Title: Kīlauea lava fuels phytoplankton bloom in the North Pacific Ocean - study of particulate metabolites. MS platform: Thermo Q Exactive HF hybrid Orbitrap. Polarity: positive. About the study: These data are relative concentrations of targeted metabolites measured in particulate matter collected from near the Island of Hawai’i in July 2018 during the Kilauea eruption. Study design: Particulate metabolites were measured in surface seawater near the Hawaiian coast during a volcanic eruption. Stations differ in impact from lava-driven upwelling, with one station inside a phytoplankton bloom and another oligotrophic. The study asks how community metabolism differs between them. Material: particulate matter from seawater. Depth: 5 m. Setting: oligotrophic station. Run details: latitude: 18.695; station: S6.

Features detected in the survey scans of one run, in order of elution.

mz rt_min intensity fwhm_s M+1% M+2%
197.020 5.79 3.6e4 2 - -
120.024 5.80 1.7e5 51 - -
94.546 5.80 1.7e5 11 - -
218.157 5.80 1.6e5 14 - -
181.048 5.80 6.6e4 30 - -
141.983 5.80 6.2e4 5 - -
111.522 5.80 5.5e4 2 - -
220.133 5.81 3.6e4 2 - -
487.219 5.81 4.6e4 2 - -
296.971 5.82 7.1e4 255 - -
111.021 5.83 5.6e5 1 - -
99.014 5.83 4.2e4 2 - -
141.983 5.83 4.1e4 4 - -
240.150 5.84 6.6e5 3 15 -
95.050 5.84 5.7e5 3 - -
479.179 5.84 4.8e4 2 - -
111.021 5.85 5.8e5 3 - -
188.563 5.86 2.7e5 10 - -
222.606 5.86 4.1e4 3 - -
111.522 5.88 6.2e4 24 - -
95.050 5.88 5.5e5 3 - -
185.023 5.88 3.9e5 60 - -
101.985 5.88 1.1e5 311 - -
213.148 5.88 3.6e4 2 - -
94.546 5.89 1.6e5 8 - -
207.143 5.89 6.0e4 3 - -
156.991 5.90 2.5e5 3 - -
197.020 5.91 3.6e4 9 - -
141.983 5.91 5.5e4 7 - -
95.050 5.93 5.0e5 6 - -
102.041 5.94 7.5e4 12 - -
102.027 5.94 7.0e4 7 - -
297.188 5.94 6.5e4 4 - -
99.014 5.94 3.2e4 8 - -
94.546 5.95 1.9e5 7 - -
362.254 5.95 6.9e4 3 - -
111.021 5.97 6.2e5 2 - -
156.991 5.97 2.4e5 6 - -
475.326 5.98 8.3e4 2 - -
227.175 5.98 3.7e4 2 - -
188.563 5.99 2.2e5 4 - -
453.344 5.99 2.0e5 3 31 -
141.983 5.99 5.8e4 2 - -
181.072 5.99 3.2e4 18 - -
111.021 6.00 5.6e5 2 - -
220.133 6.01 3.1e4 3 - -
98.985 6.02 6.3e4 7 - -
172.996 6.03 3.1e4 14 - -
111.021 6.04 5.4e5 2 - -
99.045 6.04 3.3e4 62 - -
188.563 6.05 1.9e5 2 - -
94.546 6.05 1.7e5 4 - -
102.041 6.06 6.2e4 4 - -
180.544 6.06 3.6e4 30 - -
95.050 6.06 5.0e5 3 - -
207.124 6.07 1.0e5 4 - -
141.983 6.07 5.7e4 5 - -
197.020 6.07 3.3e4 3 - -
95.050 6.08 5.3e5 4 - -
156.991 6.08 2.6e5 6 - -
173.960 6.08 3.8e4 39 - -
433.029 6.09 3.6e4 16 - -
169.009 6.10 7.7e4 58 - -
99.014 6.10 4.3e4 4 - -
276.933 6.10 3.9e4 14 - -
198.017 6.10 3.6e4 49 - -
102.041 6.11 7.9e4 1 - -
128.107 6.11 3.1e4 70 - -
111.021 6.12 5.9e5 4 - -
214.986 6.12 3.4e4 4 - -
146.039 6.12 1.3e5 409 - -
156.991 6.13 2.5e5 3 - -
141.983 6.13 5.2e4 4 - -
146.032 6.13 3.5e4 18 - -
315.158 6.13 3.3e4 2 - -
95.050 6.14 4.6e5 9 - -
102.041 6.14 5.2e4 3 - -
199.566 6.15 3.4e4 13 - -
168.010 6.16 7.5e4 329 - -
218.157 6.17 2.7e5 57 - -
166.991 6.18 5.6e4 268 - -
190.983 6.19 3.2e4 42 - -
106.029 6.20 7.0e4 16 - -
99.014 6.21 4.1e4 2 - -
214.986 6.21 3.6e4 13 - -
156.991 6.21 2.4e5 3 - -
172.996 6.21 3.1e4 2 - -
111.021 6.22 5.2e5 2 - -
130.159 6.22 3.4e4 80 - -
197.020 6.22 3.9e4 4 - -
236.165 6.23 1.5e5 3 14 -
141.984 6.23 5.4e4 4 - -
159.969 6.23 3.2e4 14 - -
156.991 6.24 2.5e5 2 - -
188.563 6.24 2.1e5 8 - -
144.969 6.24 3.2e4 18 - -
99.014 6.24 3.1e4 4 - -
102.027 6.25 6.9e4 11 - -
102.041 6.25 6.8e4 5 - -
111.021 6.27 5.8e5 3 - -
156.991 6.27 2.5e5 4 - -
197.020 6.27 3.9e4 6 - -
125.038 6.28 2.1e5 29 - -
222.605 6.28 5.6e4 17 - -
201.146 6.28 6.8e4 57 - -
183.989 6.29 6.9e4 41 - -
260.936 6.29 3.2e4 16 - -
144.043 6.30 9.1e4 277 - -
101.769 6.31 3.3e4 6 - -
124.041 6.32 1.9e5 19 - -
203.128 6.32 5.2e4 3 - -
240.139 6.32 5.2e4 39 - -
156.991 6.32 2.6e5 3 - -
181.048 6.32 9.2e4 33 - -
360.191 6.32 6.7e4 3 - -
323.128 6.32 5.2e4 2 - -
162.068 6.32 3.9e4 2 - -
359.184 6.32 3.6e4 2 - -
189.065 6.32 3.3e4 1 - -
185.117 6.32 3.2e4 6 - -
361.197 6.33 7.7e4 3 - -
304.248 6.34 4.4e4 20 - -
202.143 6.34 6.0e4 53 - -
111.021 6.35 5.4e5 2 - -
95.050 6.35 5.1e5 10 - -
111.522 6.35 5.9e4 17 - -
197.020 6.35 3.3e4 2 - -
188.563 6.35 2.5e5 5 - -
111.092 6.35 2.2e5 2 - -
113.108 6.35 9.0e4 8 - -
209.077 6.36 7.9e4 17 - -
141.983 6.36 5.0e4 2 - -
153.127 6.37 4.0e4 7 - -
111.021 6.38 5.6e5 1 - -
198.149 6.38 2.3e5 2 14 -
216.159 6.38 1.5e5 2 - -
102.092 6.38 7.9e4 48 - -
296.141 6.38 1.1e5 2 - -
170.154 6.38 4.0e4 2 - -
150.996 6.39 4.0e4 204 - -
197.020 6.39 3.8e4 3 - -
90.507 6.39 3.9e4 25 - -
222.113 6.40 1.4e5 828 - -
141.983 6.41 5.0e4 6 - -
183.989 6.43 6.3e4 23 - -
156.991 6.44 2.4e5 8 - -
180.574 6.44 3.7e4 14 - -
102.026 6.44 6.9e4 9 - -
125.045 6.44 3.4e4 31 - -
111.021 6.45 5.6e5 7 - -
201.131 6.45 1.1e5 57 - -
173.960 6.45 3.5e4 29 - -
172.996 6.46 3.1e4 3 - -
201.150 6.46 1.4e5 56 - -
623.007 6.46 6.1e4 3 - -
625.004 6.46 5.7e4 2 - -
102.042 6.47 7.2e4 12 - -
141.984 6.49 4.8e4 2 - -
125.038 6.50 2.3e5 13 - -
219.160 6.50 3.6e4 51 - -
124.041 6.51 2.1e5 9 - -
171.138 6.51 4.2e4 5 - -
125.038 6.51 2.1e5 1 - -
141.983 6.51 4.3e4 1 - -
99.014 6.51 3.3e4 3 - -
169.009 6.52 6.6e4 103 - -
111.021 6.52 5.1e5 2 - -
141.983 6.53 5.1e4 3 - -
111.522 6.54 5.9e4 7 - -
139.029 6.54 3.3e4 6 - -
122.557 6.54 3.3e4 14 - -
124.043 6.55 1.8e5 4 - -
102.027 6.55 8.7e4 6 - -
102.041 6.55 8.0e4 3 - -
122.538 6.55 3.8e4 4 - -
139.006 6.55 3.3e4 17 - -
144.994 6.55 3.4e4 11 - -
111.021 6.56 5.5e5 1 - -
209.077 6.56 7.2e4 20 - -
214.986 6.56 4.9e4 20 - -
197.020 6.56 3.7e4 2 - -
111.021 6.58 5.7e5 1 - -
102.042 6.58 6.9e4 5 - -
222.604 6.58 5.9e4 5 - -
156.991 6.59 2.5e5 8 - -
102.041 6.61 8.3e4 4 - -
141.983 6.61 7.6e4 3 - -
104.009 6.61 4.6e4 237 - -
111.522 6.63 4.8e4 4 - -
243.159 6.63 3.9e4 2 - -
90.507 6.63 4.4e4 20 - -
156.991 6.65 2.3e5 3 - -
188.563 6.66 2.3e5 7 - -
111.021 6.67 5.5e5 6 - -
199.029 6.67 4.2e5 351 - -
90.009 6.67 3.2e4 10 - -
124.041 6.68 2.3e5 7 - -
280.158 6.68 5.6e4 2 - -
111.522 6.68 5.9e4 4 - -
197.020 6.68 4.2e4 8 - -
102.027 6.69 7.2e4 8 - -
180.574 6.69 3.7e4 9 - -
144.994 6.69 3.6e4 10 - -
125.038 6.70 2.8e5 15 - -
156.991 6.70 2.2e5 2 - -
205.086 6.71 7.7e4 3 - -
141.983 6.71 5.1e4 5 - -
209.201 6.71 4.3e4 36 - -
103.034 6.71 3.7e4 5 - -
119.086 6.71 3.1e4 10 - -
156.991 6.72 2.4e5 4 - -
102.092 6.73 7.0e4 9 - -
172.038 6.73 3.6e4 31 - -
102.301 6.73 3.2e4 15 - -
102.027 6.74 7.5e4 4 - -
111.522 6.74 4.9e4 2 - -
99.014 6.74 3.6e4 5 - -
188.563 6.75 2.0e5 2 - -
141.983 6.75 5.7e4 3 - -
214.986 6.75 3.6e4 7 - -
183.989 6.75 5.4e4 14 - -
426.270 6.75 4.8e4 2 - -
101.769 6.76 3.4e4 13 - -
111.522 6.77 6.4e4 9 - -
117.028 6.78 3.5e4 28 - -
156.991 6.80 2.3e5 2 - -
188.563 6.80 2.2e5 4 - -
231.143 6.80 6.1e4 3 - -
190.541 6.80 3.5e4 6 - -
304.690 6.81 3.2e4 4 - -
215.980 6.82 2.0e5 118 - -
166.064 6.83 2.4e5 46 - -
102.027 6.83 7.3e4 8 - -
123.081 6.83 3.3e4 94 - -
198.017 6.83 3.1e4 21 - -
124.041 6.84 2.7e5 11 - -
122.556 6.84 3.5e4 24 - -
111.021 6.84 5.6e5 12 - -
99.014 6.84 3.2e4 2 - -
156.991 6.85 2.5e5 8 - -
180.544 6.85 3.4e4 28 - -
209.077 6.86 6.5e4 11 - -
122.538 6.86 3.3e4 5 - -
197.020 6.86 3.5e4 3 - -
141.984 6.87 5.1e4 9 - -
134.090 6.90 1.1e5 1 - -
470.296 6.90 5.0e4 2 - -
301.179 6.91 5.4e4 2 - -
111.522 6.91 5.2e4 3 - -
188.563 6.91 2.2e5 6 - -
135.097 6.91 5.0e4 3 - -
95.050 6.92 3.4e5 8 - -
133.084 6.92 1.2e5 3 - -
302.185 6.92 3.5e4 3 - -
300.172 6.92 3.3e4 2 - -
102.041 6.92 8.1e4 10 - -
141.984 6.93 4.7e4 3 - -
188.563 6.95 1.9e5 3 - -
222.605 6.95 5.7e4 5 - -
163.075 6.95 1.0e5 4 - -
111.522 6.95 6.6e4 3 - -
261.110 6.95 6.3e4 3 - -
222.606 6.95 5.6e4 3 - -
612.307 6.96 4.1e4 2 - -
102.092 6.96 7.2e4 7 - -
181.122 6.96 4.2e4 6 - -
101.769 6.96 3.4e4 9 - -
102.301 6.96 3.2e4 8 - -
227.128 6.97 4.7e4 3 - -
180.574 6.97 3.4e4 7 - -
156.991 6.97 2.3e5 1 - -
659.354 6.97 3.3e4 1 - -
141.984 6.98 5.6e4 4 - -
183.034 6.98 5.4e4 97 - -
138.128 6.99 3.4e4 3 - -
166.064 6.99 2.8e5 93 - -
197.020 6.99 4.0e4 8 - -
156.991 7.00 2.1e5 1 - -
188.563 7.00 2.0e5 2 - -
222.607 7.00 4.9e4 2 - -
125.038 7.01 2.9e5 14 - -
338.091 7.01 4.1e4 17 - -
111.021 7.01 5.3e5 3 - -
146.519 7.02 3.1e4 10 - -
180.575 7.02 3.6e4 5 - -
165.070 7.03 1.2e5 152 - -
241.104 7.03 3.9e4 3 - -
90.009 7.03 3.4e4 7 - -
111.021 7.04 5.3e5 2 - -
192.138 7.04 7.9e4 5 - -
99.014 7.04 3.9e4 6 - -
155.991 7.04 1.2e5 367 - -
141.983 7.04 5.5e4 4 - -
270.964 7.04 3.4e4 81 - -
143.004 7.05 3.8e4 6 - -
102.026 7.06 6.2e4 8 - -
111.021 7.07 5.5e5 4 - -
124.041 7.07 2.7e5 11 14 -
95.546 7.07 5.2e4 17 - -
169.017 7.07 5.0e4 352 - -
163.075 7.07 8.6e4 4 - -
261.110 7.07 8.5e4 3 - -
239.128 7.08 8.8e4 3 - -
198.017 7.08 3.6e4 4 - -
152.995 7.09 3.1e5 462 - -
219.143 7.09 4.3e4 3 - -
246.243 7.09 1.2e5 6 - -
298.157 7.09 3.6e4 3 - -
101.769 7.09 3.2e4 26 - -
141.983 7.10 5.4e4 7 - -
102.092 7.10 7.7e4 3 - -
180.574 7.10 3.4e4 5 - -
173.960 7.10 3.3e4 54 - -
187.126 7.10 3.1e4 23 - -
156.991 7.11 2.4e5 4 - -
456.275 7.11 1.2e5 3 - -
111.021 7.12 5.4e5 2 - -
188.563 7.12 3.1e5 7 - -
181.072 7.12 6.2e4 8 - -
274.090 7.12 5.5e4 11 - -
197.020 7.12 4.3e4 6 - -
122.557 7.12 3.3e4 3 - -
95.050 7.12 4.7e5 21 - -
209.077 7.12 1.0e5 23 - -
558.349 7.13 3.2e4 1 - -
167.548 7.14 8.7e4 14 - -
222.604 7.14 6.0e4 5 - -
180.575 7.14 5.5e4 3 - -
148.106 7.15 1.2e5 3 - -
223.138 7.15 9.1e4 3 - -
94.544 7.15 4.8e4 13 - -
122.557 7.15 3.9e4 3 - -
139.029 7.15 3.7e4 2 - -
167.548 7.15 8.4e4 18 - -
125.045 7.15 3.8e4 6 - -
111.021 7.16 5.3e5 1 - -
166.098 7.16 3.1e4 14 - -
197.020 7.16 4.4e4 3 - -
144.994 7.16 3.3e4 7 - -
124.041 7.17 2.5e5 6 - -
293.827 7.18 3.7e4 10 - -
180.574 7.18 3.6e4 2 - -
315.158 7.19 4.9e4 3 - -
310.862 7.19 3.8e4 25 - -
102.092 7.19 7.0e4 2 - -
111.522 7.19 5.7e4 4 - -
110.009 7.20 3.5e4 68 - -
115.059 7.20 3.4e4 12 - -
188.563 7.20 2.4e5 5 - -
141.983 7.21 4.5e4 2 - -
180.575 7.21 4.7e4 4 - -
198.017 7.22 3.3e4 4 - -
111.522 7.22 5.9e4 2 - -
253.143 7.23 4.1e4 2 - -
122.557 7.23 3.4e4 5 - -
209.573 7.23 3.4e4 14 - -
230.175 7.24 2.6e5 3 17 -
153.127 7.24 4.2e4 5 - -
197.020 7.24 4.0e4 6 - -
212.165 7.24 3.9e5 3 13 -
337.143 7.24 5.2e4 3 - -
135.117 7.24 3.5e4 4 - -
217.143 7.25 7.9e4 3 - -
184.170 7.25 4.5e4 2 - -
189.589 7.25 3.6e4 2 - -
99.988 7.25 3.4e4 68 - -
209.060 7.25 4.0e4 2 - -
199.133 7.25 3.4e4 3 - -
141.984 7.26 5.5e4 10 - -
124.041 7.26 2.7e5 5 - -
158.154 7.27 1.3e5 37 - -
102.027 7.27 5.9e4 3 - -
262.933 7.27 3.3e4 48 - -
111.021 7.27 5.6e5 10 - -
125.038 7.28 3.1e5 38 - -
98.995 7.28 9.2e4 371 - -
99.014 7.28 3.9e4 13 - -
190.541 7.28 3.2e4 3 - -
124.041 7.29 2.6e5 3 - -
287.141 7.29 4.9e4 3 - -
94.546 7.30 3.6e5 150 - -
180.575 7.30 4.5e4 4 - -
122.558 7.30 3.3e4 5 - -
144.996 7.30 3.2e4 9 - -
274.993 7.31 8.0e4 324 - -
188.563 7.31 2.4e5 3 - -
111.522 7.31 4.7e4 5 - -
180.544 7.31 3.3e4 18 - -
197.020 7.32 5.1e4 4 - -
188.563 7.33 2.4e5 3 - -
171.034 7.34 4.7e5 338 - -
342.264 7.35 2.6e5 2 22 -
102.092 7.35 6.5e4 3 - -
197.020 7.35 4.4e4 4 - -
111.021 7.36 5.3e5 2 - -
223.064 7.36 3.1e4 5 - -
124.042 7.36 2.8e5 6 - -
103.032 7.36 1.9e5 172 - -
95.044 7.37 4.6e5 162 - -
191.107 7.38 4.2e4 3 - -
